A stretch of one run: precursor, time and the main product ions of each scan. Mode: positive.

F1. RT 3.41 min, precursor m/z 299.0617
s (30-100%): m/z 299.0615
m (5-30%): m/z 283.0296 / 285.0276 / 281.0519 / 267.0010
w (0-5%): m/z 179.1396

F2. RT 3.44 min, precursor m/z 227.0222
s (30-100%): m/z 227.0184
m (5-30%): m/z 86.0969 / 90.9772 / 224.2325 / 160.1767 / 205.8204 / 140.8547 / 210.9905

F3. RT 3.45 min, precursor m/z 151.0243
s (30-100%): m/z 151.0240
m (5-30%): m/z 123.0811 / 91.0577 / 81.0703 / 95.0857 / 121.0889 / 73.0473 / 82.9093 / 109.1009 / 86.1230

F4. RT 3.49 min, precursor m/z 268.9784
s (30-100%): m/z 268.9779
w (0-5%): m/z 220.2168 / 220.1976 / 264.0046 / 91.8925 / 185.7805

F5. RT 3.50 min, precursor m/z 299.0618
s (30-100%): m/z 299.0612
m (5-30%): m/z 283.0305 / 285.0287 / 210.0384 / 221.9524 / 63.8923 / 55.9611

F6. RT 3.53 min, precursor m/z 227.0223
s (30-100%): m/z 86.0969 / 90.9773 / 201.2211 / 169.9114 / 79.0520

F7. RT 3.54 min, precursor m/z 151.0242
s (30-100%): m/z 151.0241
m (5-30%): m/z 95.0858 / 67.0548 / 123.0808 / 81.0704 / 91.0578 / 117.9658 / 128.0195 / 109.1008 / 105.0701

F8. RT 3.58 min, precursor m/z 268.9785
s (30-100%): m/z 268.9782
w (0-5%): m/z 224.2447 / 107.9018 / 218.2637

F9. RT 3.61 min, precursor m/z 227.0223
s (30-100%): m/z 227.0185 / 86.0971
m (5-30%): m/z 224.2420 / 90.9774 / 83.0862 / 69.0705 / 193.2352

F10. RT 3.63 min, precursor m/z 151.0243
s (30-100%): m/z 151.0235
m (5-30%): m/z 73.0475 / 109.0647 / 95.0859 / 123.0806 / 67.0547 / 91.0583 / 117.9665 / 81.0705 / 103.9870

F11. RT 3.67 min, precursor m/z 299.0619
s (30-100%): m/z 299.0617
m (5-30%): m/z 283.0305 / 285.0295 / 266.9970
w (0-5%): m/z 218.2254 / 59.9121

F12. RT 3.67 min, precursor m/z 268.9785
s (30-100%): m/z 268.9772
w (0-5%): m/z 224.2341 / 55.9011 / 52.0476

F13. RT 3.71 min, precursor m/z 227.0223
s (30-100%): m/z 227.0213 / 90.9769
m (5-30%): m/z 203.9376 / 86.0968 / 77.0351

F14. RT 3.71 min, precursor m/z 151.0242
s (30-100%): m/z 151.0243 / 91.0576 / 117.9665 / 95.0857
m (5-30%): m/z 81.0706 / 73.0476 / 140.9817 / 67.0547 / 98.8518 / 75.0270

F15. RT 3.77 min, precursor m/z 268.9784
s (30-100%): m/z 268.9781
m (5-30%): m/z 266.9992
w (0-5%): m/z 224.2345 / 138.0793 / 83.1188 / 257.1853

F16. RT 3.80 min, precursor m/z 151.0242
s (30-100%): m/z 151.0242 / 140.0325 / 148.0215
m (5-30%): m/z 109.0650 / 95.0863 / 73.0475 / 91.0582 / 77.0228 / 131.0272

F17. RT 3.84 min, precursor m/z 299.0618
s (30-100%): m/z 299.0617
m (5-30%): m/z 283.0314 / 285.0255 / 132.0556 / 269.0741 / 266.9988

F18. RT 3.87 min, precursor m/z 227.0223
s (30-100%): m/z 227.0188
m (5-30%): m/z 69.0705 / 86.0971 / 90.9769 / 216.8925 / 136.8938 / 54.0715

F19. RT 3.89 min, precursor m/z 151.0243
s (30-100%): m/z 151.0245 / 95.0861 / 109.0652 / 91.0577 / 117.9661
m (5-30%): m/z 73.0474 / 81.0705 / 105.0701 / 93.0381 / 146.0300

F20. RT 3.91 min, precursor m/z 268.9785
s (30-100%): m/z 268.9782
w (0-5%): m/z 96.1287 / 68.1375 / 239.0259 / 54.5499 / 255.5026 / 98.5098 / 72.1113

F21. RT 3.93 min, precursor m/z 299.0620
s (30-100%): m/z 299.0616
m (5-30%): m/z 283.0301 / 281.0522 / 285.0286 / 91.0579 / 263.1913 / 116.1214 / 167.9451 / 97.1295

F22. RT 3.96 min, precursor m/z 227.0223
s (30-100%): m/z 86.0969 / 210.9900 / 90.9770 / 128.9191

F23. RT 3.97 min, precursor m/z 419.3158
s (30-100%): m/z 149.0235 / 71.0862 / 57.0706 / 85.1019
m (5-30%): m/z 217.9635 / 217.9855 / 165.8885 / 128.0433

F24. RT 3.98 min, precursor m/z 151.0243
s (30-100%): m/z 151.0241 / 109.1014 / 81.0704 / 73.0475
m (5-30%): m/z 91.0583 / 93.0550 / 117.9664 / 95.0857 / 55.9125

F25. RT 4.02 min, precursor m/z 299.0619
s (30-100%): m/z 299.0618
m (5-30%): m/z 283.0301 / 281.0516 / 285.0275 / 51.9501

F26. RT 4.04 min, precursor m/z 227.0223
s (30-100%): m/z 227.0216 / 90.9769
m (5-30%): m/z 83.0870 / 212.1772 / 194.8467

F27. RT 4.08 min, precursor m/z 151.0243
s (30-100%): m/z 151.0244 / 109.0649 / 95.0861 / 91.0579 / 128.0196
m (5-30%): m/z 81.0707 / 105.0702

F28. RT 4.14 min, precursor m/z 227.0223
s (30-100%): m/z 86.0967 / 90.9772 / 69.0704 / 210.9911 / 64.9475 / 124.0782

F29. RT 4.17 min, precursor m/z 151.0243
s (30-100%): m/z 151.0245 / 109.0649
m (5-30%): m/z 117.9658 / 123.0808 / 107.0857 / 75.0269 / 93.0553 / 124.8568 / 115.8884

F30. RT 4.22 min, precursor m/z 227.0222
s (30-100%): m/z 90.9772 / 203.9395 / 86.0970

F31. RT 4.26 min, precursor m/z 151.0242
s (30-100%): m/z 151.0241 / 95.0859 / 117.9663 / 81.0704 / 109.0656 / 81.9455
m (5-30%): m/z 95.0497 / 109.1021 / 128.0199 / 93.0545

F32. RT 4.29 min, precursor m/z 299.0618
s (30-100%): m/z 299.0614
m (5-30%): m/z 283.0294 / 91.0579 / 285.0304 / 199.9205 / 96.9067 / 244.0421 / 262.8469 / 70.0943 / 277.3468

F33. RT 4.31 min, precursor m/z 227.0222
s (30-100%): m/z 86.0968 / 198.0726 / 109.0896 / 96.8870 / 77.0020

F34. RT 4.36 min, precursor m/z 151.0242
s (30-100%): m/z 151.0247 / 95.0860 / 109.0654 / 123.0808 / 117.9668
m (5-30%): m/z 109.1016 / 81.0705

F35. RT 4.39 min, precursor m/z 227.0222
s (30-100%): m/z 107.0494 / 90.9772 / 224.2423 / 176.9563 / 86.0972 / 208.9429 / 117.8356 / 66.9673

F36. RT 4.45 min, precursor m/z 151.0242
s (30-100%): m/z 151.0246 / 81.0704 / 95.0858 / 109.0652
m (5-30%): m/z 91.0578 / 73.0477 / 96.9431 / 109.0946

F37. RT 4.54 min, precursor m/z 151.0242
s (30-100%): m/z 151.0244 / 117.9663 / 81.0704
m (5-30%): m/z 109.1013 / 128.0196 / 109.0651 / 96.8927 / 93.0367 / 67.0550 / 81.0433

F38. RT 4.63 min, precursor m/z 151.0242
s (30-100%): m/z 151.0241
m (5-30%): m/z 81.0703 / 95.0863 / 91.0580 / 109.0653 / 75.0444 / 81.9451 / 127.0154

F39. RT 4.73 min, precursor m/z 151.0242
s (30-100%): m/z 151.0242 / 81.0704 / 117.9660
m (5-30%): m/z 95.0861 / 109.0650 / 109.1019 / 77.9105 / 58.0744 / 78.9496 / 62.0697

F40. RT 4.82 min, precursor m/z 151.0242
s (30-100%): m/z 151.0242 / 95.0858 / 109.0651
m (5-30%): m/z 128.0191 / 123.0805 / 109.1016 / 105.0700 / 67.0550 / 81.0705

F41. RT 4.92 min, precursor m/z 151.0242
s (30-100%): m/z 151.0246 / 81.0703 / 109.0655 / 128.0195
m (5-30%): m/z 117.9663 / 100.0247 / 123.0812

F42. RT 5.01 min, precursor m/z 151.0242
s (30-100%): m/z 151.0241 / 109.0650
m (5-30%): m/z 123.0809 / 91.0581 / 133.1018 / 105.0036 / 117.9657

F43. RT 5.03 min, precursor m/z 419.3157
s (30-100%): m/z 71.0861 / 149.0235 / 85.1018 / 57.0705

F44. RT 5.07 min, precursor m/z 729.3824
s (30-100%): m/z 195.1244 / 190.0866 / 679.3434
m (5-30%): m/z 208.0977 / 107.0496 / 196.1092 / 224.2488 / 75.0323 / 86.0975 / 56.8891

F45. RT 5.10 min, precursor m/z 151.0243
s (30-100%): m/z 151.0241 / 109.0650
m (5-30%): m/z 95.0859 / 105.0697 / 128.0198 / 95.0491 / 81.0699

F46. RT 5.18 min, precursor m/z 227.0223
s (30-100%): m/z 227.0214 / 90.9773 / 86.0969 / 210.9917 / 224.2479
m (5-30%): m/z 184.1981 / 187.1511 / 56.9723

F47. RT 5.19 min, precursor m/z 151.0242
s (30-100%): m/z 151.0245 / 95.0861
m (5-30%): m/z 109.0656 / 117.9665 / 93.0548 / 107.9519 / 81.0707 / 50.0326

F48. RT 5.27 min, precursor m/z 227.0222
s (30-100%): m/z 227.0213 / 90.9770 / 224.2489 / 86.0970
m (5-30%): m/z 192.9821

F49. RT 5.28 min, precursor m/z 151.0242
s (30-100%): m/z 151.0244 / 109.0650 / 117.9669 / 105.0698
m (5-30%): m/z 100.0251 / 91.0578 / 93.0372 / 109.1017 / 109.9038

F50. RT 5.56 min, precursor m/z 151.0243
s (30-100%): m/z 151.0232 / 123.0803 / 105.0704
m (5-30%): m/z 95.0857 / 128.0190 / 123.0663 / 109.0649 / 103.0564 / 114.9762 / 59.9925

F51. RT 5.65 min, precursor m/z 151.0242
s (30-100%): m/z 151.0241 / 109.0649 / 95.0853 / 128.0196
m (5-30%): m/z 67.0548 / 81.0703 / 105.0700 / 120.9271 / 63.9993 / 51.0136

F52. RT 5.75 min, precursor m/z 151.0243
s (30-100%): m/z 151.0245 / 109.0651 / 128.0198
m (5-30%): m/z 81.0705 / 95.0860 / 67.0549 / 77.0434 / 63.0634

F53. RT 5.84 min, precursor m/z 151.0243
s (30-100%): m/z 151.0243
m (5-30%): m/z 128.0195 / 123.0808 / 95.0858 / 109.0652 / 116.9954 / 81.0699 / 133.0660

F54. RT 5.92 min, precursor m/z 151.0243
s (30-100%): m/z 151.0244 / 109.0651 / 81.0702 / 123.0807 / 73.0472 / 128.0192 / 107.0852 / 95.0853 / 100.0248 / 133.1012

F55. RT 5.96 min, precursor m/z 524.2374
s (30-100%): m/z 524.2382 / 216.9013
m (5-30%): m/z 352.1157 / 327.1678 / 303.3207 / 360.1926 / 464.3498 / 136.9148 / 108.0816 / 270.7284

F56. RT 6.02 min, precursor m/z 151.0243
s (30-100%): m/z 151.0242 / 81.0704 / 123.0807 / 109.0652
m (5-30%): m/z 95.0857 / 109.1021 / 117.9662 / 72.9670

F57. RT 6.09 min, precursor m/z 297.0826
s (30-100%): m/z 283.0293 / 266.9992
m (5-30%): m/z 91.0578 / 281.0512 / 133.0659

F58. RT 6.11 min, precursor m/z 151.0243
s (30-100%): m/z 151.0240 / 95.0859 / 109.1014
m (5-30%): m/z 68.9430 / 81.0707 / 109.0654 / 105.0701 / 117.9665 / 107.0858 / 54.0596

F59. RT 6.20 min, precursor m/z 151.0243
s (30-100%): m/z 151.0239 / 95.0857 / 123.0801 / 109.1012 / 67.0548 / 105.0704
m (5-30%): m/z 53.0379 / 105.0029

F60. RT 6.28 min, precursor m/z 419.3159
s (30-100%): m/z 71.0861 / 149.0234 / 85.1017 / 57.0706
m (5-30%): m/z 217.9489

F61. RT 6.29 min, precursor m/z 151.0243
s (30-100%): m/z 151.0242 / 81.0705 / 109.0652
m (5-30%): m/z 107.0863

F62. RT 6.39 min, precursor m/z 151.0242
s (30-100%): m/z 151.0242 / 109.0654 / 95.0854 / 81.0700 / 93.0546 / 116.9662
m (5-30%): m/z 105.0703 / 60.0176 / 94.0430

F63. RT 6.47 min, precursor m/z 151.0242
s (30-100%): m/z 151.0244 / 95.0860 / 81.0704 / 109.0655 / 109.1013 / 137.8807

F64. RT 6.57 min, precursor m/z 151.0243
s (30-100%): m/z 151.0239 / 81.0702 / 95.0859
m (5-30%): m/z 109.1007 / 54.0198 / 128.0192 / 120.0041

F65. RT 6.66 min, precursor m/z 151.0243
s (30-100%): m/z 151.0244 / 109.0650 / 128.0203 / 95.0863 / 133.1013 / 105.0704 / 81.0704 / 109.1015
m (5-30%): m/z 141.1862

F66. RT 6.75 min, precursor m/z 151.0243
s (30-100%): m/z 151.0247 / 105.0705 / 95.0859 / 128.0197 / 109.0653 / 81.0702 / 73.0472 / 109.1013 / 133.1017 / 93.0703

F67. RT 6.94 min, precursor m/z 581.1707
s (30-100%): m/z 274.0857
m (5-30%): m/z 179.0484 / 219.7854 / 162.0213 / 246.0906 / 76.0223 / 273.8611 / 273.9003

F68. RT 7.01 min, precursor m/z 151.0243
s (30-100%): m/z 151.0234 / 93.0703 / 109.0653
m (5-30%): m/z 95.0859 / 81.0705 / 133.1010 / 105.0699 / 65.9207

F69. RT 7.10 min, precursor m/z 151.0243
s (30-100%): m/z 151.0246 / 81.0707 / 95.0856 / 123.0815 / 109.0655 / 128.0186 / 93.0697
m (5-30%): m/z 65.9808

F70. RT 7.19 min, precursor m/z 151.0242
s (30-100%): m/z 151.0242 / 128.0197 / 107.0857 / 81.0703
m (5-30%): m/z 105.0696 / 95.0859 / 109.0642 / 93.0695 / 123.0799 / 51.0184

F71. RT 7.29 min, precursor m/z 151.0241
s (30-100%): m/z 151.0236 / 109.0649 / 81.0705
m (5-30%): m/z 109.1016 / 95.0856 / 79.0543 / 72.0543

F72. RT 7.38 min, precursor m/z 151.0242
s (30-100%): m/z 151.0245 / 109.0652 / 95.0860 / 128.0198 / 81.0705 / 109.1021

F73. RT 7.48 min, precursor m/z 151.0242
s (30-100%): m/z 151.0249 / 81.0706 / 95.0862 / 109.0656 / 117.9668
m (5-30%): m/z 105.0038 / 107.0850 / 105.0702 / 79.9085

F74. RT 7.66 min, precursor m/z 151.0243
s (30-100%): m/z 151.0247 / 109.0649 / 128.0195 / 95.0861
m (5-30%): m/z 67.0550 / 146.0311 / 79.0551 / 50.0732 / 111.9343 / 70.0666

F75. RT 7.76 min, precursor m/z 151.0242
s (30-100%): m/z 151.0240 / 128.0195 / 95.0853 / 123.0807 / 81.0704 / 109.0646 / 133.1015
m (5-30%): m/z 77.8937 / 75.0228

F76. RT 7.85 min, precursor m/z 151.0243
s (30-100%): m/z 151.0242 / 109.0649
m (5-30%): m/z 95.0853 / 81.0701

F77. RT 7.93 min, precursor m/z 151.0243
s (30-100%): m/z 151.0244 / 105.0707 / 123.0801 / 95.0860 / 109.0653 / 93.0704

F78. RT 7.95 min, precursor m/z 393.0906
s (30-100%): m/z 306.0583 / 393.0897 / 289.0970
m (5-30%): m/z 274.0876 / 278.0635 / 224.2503 / 347.0876 / 306.0192
w (0-5%): m/z 246.0919 / 80.9428

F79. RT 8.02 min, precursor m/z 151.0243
s (30-100%): m/z 151.0244 / 109.0650 / 95.0861 / 105.0701
m (5-30%): m/z 81.0702 / 123.0809 / 98.8878

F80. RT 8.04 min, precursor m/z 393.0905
s (30-100%): m/z 306.0582 / 393.0901 / 289.0969
m (5-30%): m/z 274.0856 / 347.0841 / 278.0620
w (0-5%): m/z 221.9665 / 246.0907 / 313.0965 / 319.0898

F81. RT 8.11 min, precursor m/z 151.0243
s (30-100%): m/z 151.0245 / 109.0650 / 105.0706 / 123.0800 / 95.0861 / 128.0196
m (5-30%): m/z 146.0298 / 148.0812

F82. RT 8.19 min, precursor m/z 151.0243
s (30-100%): m/z 151.0240 / 109.0656 / 109.1021 / 81.0707 / 95.0861 / 100.0250 / 60.9792 / 73.0882

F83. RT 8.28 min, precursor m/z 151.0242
s (30-100%): m/z 151.0240 / 109.0655 / 81.0704 / 128.0192
m (5-30%): m/z 109.1020 / 93.0703 / 75.0268

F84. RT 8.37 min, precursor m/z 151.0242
s (30-100%): m/z 151.0240 / 95.0857 / 128.0189 / 109.1015
m (5-30%): m/z 83.9612 / 95.0337 / 118.0358 / 85.9637

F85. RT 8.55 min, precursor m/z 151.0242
s (30-100%): m/z 151.0240 / 107.0860 / 128.0187 / 109.0650 / 123.0806 / 109.1013
m (5-30%): m/z 100.0244

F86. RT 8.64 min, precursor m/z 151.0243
s (30-100%): m/z 151.0238 / 109.0651 / 123.0805 / 81.0700 / 95.0861
m (5-30%): m/z 128.0198

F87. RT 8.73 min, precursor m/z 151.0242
s (30-100%): m/z 151.0236 / 109.0654 / 123.0802 / 128.0197 / 95.0499
m (5-30%): m/z 95.0861 / 81.0704 / 100.0249 / 105.0697 / 131.9893

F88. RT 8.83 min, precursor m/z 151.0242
s (30-100%): m/z 151.0245 / 105.0707 / 95.0860 / 107.0862 / 95.0495 / 109.0652
m (5-30%): m/z 123.0802

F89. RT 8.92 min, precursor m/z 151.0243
s (30-100%): m/z 151.0249 / 128.0197 / 81.0706 / 105.0704 / 95.0862 / 100.0249 / 109.1020 / 109.0650

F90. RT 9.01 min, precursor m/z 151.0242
s (30-100%): m/z 151.0244 / 109.0648 / 128.0194 / 123.0814 / 105.0704 / 109.1012
m (5-30%): m/z 124.0652

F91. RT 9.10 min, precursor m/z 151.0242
s (30-100%): m/z 151.0243 / 109.0651 / 95.0862 / 128.0194 / 146.0299 / 73.0474 / 100.0247
m (5-30%): m/z 81.0706 / 56.9295 / 73.0072

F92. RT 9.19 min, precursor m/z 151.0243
s (30-100%): m/z 151.0243 / 95.0859 / 128.0190 / 81.0704 / 109.9033
m (5-30%): m/z 67.0552 / 109.1010 / 123.0802 / 109.0651 / 137.8778

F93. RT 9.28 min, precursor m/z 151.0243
s (30-100%): m/z 151.0242 / 81.0704 / 128.0191 / 109.1017 / 95.0858 / 109.0650
m (5-30%): m/z 75.9685

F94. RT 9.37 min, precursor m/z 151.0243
s (30-100%): m/z 151.0241 / 95.0857 / 81.0704 / 128.0197 / 123.0804
m (5-30%): m/z 75.0265 / 86.9938 / 51.0575

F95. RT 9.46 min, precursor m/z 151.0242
s (30-100%): m/z 151.0235 / 95.0859 / 109.1014 / 128.0186 / 109.0648 / 123.0804 / 105.0703 / 81.0701 / 115.0952

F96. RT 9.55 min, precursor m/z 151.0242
s (30-100%): m/z 151.0246 / 95.0859 / 81.0707 / 107.0864 / 123.0809 / 105.0704 / 109.0647 / 128.0196 / 109.1015
m (5-30%): m/z 62.9432

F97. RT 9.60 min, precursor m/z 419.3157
s (30-100%): m/z 71.0862 / 149.0236 / 57.0706 / 85.1019
m (5-30%): m/z 217.9764 / 217.9516 / 303.3284
w (0-5%): m/z 60.0144

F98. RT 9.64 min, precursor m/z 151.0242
s (30-100%): m/z 151.0244 / 81.0703 / 128.0196 / 109.0650 / 95.0859 / 105.0405 / 105.0699 / 109.1012 / 76.9857 / 102.9238

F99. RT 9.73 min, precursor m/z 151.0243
s (30-100%): m/z 151.0244 / 128.0194 / 95.0858 / 109.0651 / 81.0704
m (5-30%): m/z 116.0056 / 67.0550 / 142.0495

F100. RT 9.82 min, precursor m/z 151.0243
s (30-100%): m/z 151.0244 / 109.0647 / 128.0197 / 95.0856 / 100.0247 / 123.0806 / 107.0852 / 133.1020 / 81.0704
m (5-30%): m/z 109.1026

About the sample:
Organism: Nodularia sphaerocarpa PCC 7804
Mass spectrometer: Q Exactive HF
Extract: methanol-water (4:1)
Method: C18 reverse phase, positive ESI, Q Exactive HF
Material: cell pellet
Data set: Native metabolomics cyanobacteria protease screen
